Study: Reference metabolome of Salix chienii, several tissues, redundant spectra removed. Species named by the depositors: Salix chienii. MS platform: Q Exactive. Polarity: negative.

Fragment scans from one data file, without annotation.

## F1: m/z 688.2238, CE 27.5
(61.9882 100%),(209.1182 2%)

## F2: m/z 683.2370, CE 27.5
(59.0138 4%),(96.9599 2%),(120.9964 51%),(148.0529 90%),(149.0560 4%)
(163.0763 100%),(164.0797 5%)

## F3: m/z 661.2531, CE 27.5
(79.9574 4%),(96.9601 100%),(359.2801 3%)

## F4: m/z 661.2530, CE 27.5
(79.9573 4%),(96.9600 100%)

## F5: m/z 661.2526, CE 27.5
(79.9573 3%),(96.9600 100%)

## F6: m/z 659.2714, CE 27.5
(59.0138 7%),(61.9883 51%),(71.0138 5%),(78.9591 3%),(78.9858 6%)
(79.9573 7%),(80.9651 50%),(94.9808 11%),(125.0243 3%),(134.9762 4%)
(141.0171 5%),(148.9913 4%),(152.9856 4%),(164.9863 10%),(225.0073 15%)
(299.0440 12%),(577.2681 100%),(578.2720 15%)

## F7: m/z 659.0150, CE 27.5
(59.0137 69%),(174.9922 24%),(192.9583 14%),(201.0252 17%),(217.0027 100%)
(218.0067 3%),(343.0365 2%),(359.0142 33%),(360.0165 4%),(374.9915 54%)
(375.9956 2%),(517.0038 12%)

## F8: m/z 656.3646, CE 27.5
(61.9882 100%)

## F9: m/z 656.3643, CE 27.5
(61.9883 100%)

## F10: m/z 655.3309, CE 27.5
(59.0137 100%),(61.9882 7%),(141.0169 69%),(275.0614 2%),(535.2733 3%)

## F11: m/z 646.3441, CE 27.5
(61.9883 100%)

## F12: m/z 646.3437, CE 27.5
(61.9882 100%)

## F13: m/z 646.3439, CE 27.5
(61.9882 100%)

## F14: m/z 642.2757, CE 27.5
(59.0138 2%),(61.9883 100%),(80.9650 3%),(96.9601 18%),(125.0246 2%)
(133.0295 17%),(135.0452 13%),(161.0243 71%),(162.0276 3%),(177.0401 3%)
(179.0348 12%),(269.0450 4%),(579.2803 84%),(580.2839 12%),(642.2779 4%)

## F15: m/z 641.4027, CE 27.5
(57.0343 4%),(93.0344 4%),(119.0865 9%),(137.0971 12%),(139.1129 5%)
(171.1024 34%),(185.1186 9%),(193.0846 6%),(207.1000 72%),(211.1336 22%)
(245.1909 5%),(273.1857 4%),(291.1962 9%),(309.2069 100%),(310.2093 8%)
(313.1780 66%),(314.1818 6%),(641.4013 17%)

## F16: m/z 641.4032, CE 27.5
(69.0344 7%),(96.9601 8%),(97.0294 57%),(137.0971 18%),(171.1025 23%)
(193.0843 16%),(207.1001 16%),(211.1337 100%),(212.1368 6%),(233.1156 13%)
(291.1966 8%),(309.2067 88%),(310.2094 6%),(313.1776 17%),(331.1519 6%)
(331.1878 26%),(447.2221 6%),(641.4023 31%)

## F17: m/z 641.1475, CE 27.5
(61.9882 3%),(68.9957 100%),(112.9856 97%),(137.0242 2%)

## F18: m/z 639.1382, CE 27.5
(85.0294 5%),(93.0343 2%),(119.0501 34%),(120.9964 100%),(163.0398 7%)
(191.0558 75%),(192.0595 2%),(285.0432 9%),(353.0873 10%)

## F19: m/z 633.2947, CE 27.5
(79.9573 3%),(96.9600 100%),(535.3280 3%)

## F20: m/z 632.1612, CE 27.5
(61.9882 100%)

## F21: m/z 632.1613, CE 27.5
(61.9882 100%)

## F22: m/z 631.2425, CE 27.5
(73.0294 7%),(99.0091 3%),(99.9257 12%),(116.9285 100%),(116.9724 15%)
(117.0193 15%),(117.0555 3%),(117.9286 5%)

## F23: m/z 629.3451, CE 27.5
(50.9038 10%),(59.0137 16%),(61.9882 20%),(88.1083 11%),(96.9602 42%)
(101.8555 10%),(246.7449 11%),(269.2114 12%),(287.2226 100%),(289.2471 12%)
(341.3274 11%),(557.4413 73%),(586.6293 11%),(627.4800 10%)

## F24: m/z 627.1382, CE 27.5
(78.9590 3%),(79.9573 4%),(96.9600 100%),(109.0295 2%),(372.2482 2%)
(373.2583 6%),(465.3221 2%)

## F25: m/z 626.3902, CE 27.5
(61.9882 100%)

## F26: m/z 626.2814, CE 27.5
(61.9883 100%),(109.0294 2%)

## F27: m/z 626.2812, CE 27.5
(61.9882 100%),(96.9600 6%)

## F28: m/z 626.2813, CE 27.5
(61.9883 100%)

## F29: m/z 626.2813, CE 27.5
(61.9882 100%),(109.0294 5%)

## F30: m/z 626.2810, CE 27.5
(61.9882 100%)
